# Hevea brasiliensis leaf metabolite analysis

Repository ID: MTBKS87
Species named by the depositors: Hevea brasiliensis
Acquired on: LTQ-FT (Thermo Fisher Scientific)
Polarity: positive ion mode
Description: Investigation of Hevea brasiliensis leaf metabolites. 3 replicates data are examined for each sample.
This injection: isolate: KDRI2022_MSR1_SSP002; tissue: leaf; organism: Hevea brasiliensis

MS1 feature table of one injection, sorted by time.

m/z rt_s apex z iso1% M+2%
312.998 1877 2.9e3 - - -
491.336 1879 8.1e3 - - -
743.033 1879 2.9e3 - - -
608.775 1879 2.8e3 - - -
405.208 1881 6.1e3 2 51 -
266.233 1881 5.8e3 - - -
832.397 1881 3.1e3 - - -
469.354 1883 2.3e4 - - -
439.230 1883 4.1e3 - - -
821.864 1883 3.1e3 - - -
540.613 1884 1.5e4 3 80 -
405.447 1884 5.8e3 - - -
812.422 1884 4.8e3 - - -
551.352 1884 4.2e3 - - -
812.947 1884 3.3e3 - - -
814.989 1886 2.0e4 - - -
235.183 1886 1.2e4 - - -
304.641 1886 1.2e4 2 50 -
381.036 1886 9.9e3 - - -
553.588 1886 3.6e3 - - -
540.593 1886 2.7e3 - - -
818.414 1888 3.3e3 - - -
501.230 1890 3.3e3 - - -
631.263 1892 3.5e3 - - -
541.282 1894 6.3e3 - - -
817.990 1894 5.8e3 - - -
1125.651 1894 3.9e3 - - -
266.233 1895 4.8e3 - - -
739.239 1895 2.8e3 - - -
547.215 1898 1.3e4 - - -
609.304 1898 3.8e3 - - -
821.362 1898 3.3e3 1 55 -
542.260 1899 1.1e4 - - -
589.190 1901 7.1e3 - - -
305.142 1901 6.9e3 - - -
584.234 1901 5.7e3 - - -
405.447 1901 5.2e3 - - -
844.457 1901 3.4e3 - - -
229.140 1901 3.1e3 - - -
271.188 1903 2.1e4 - - -
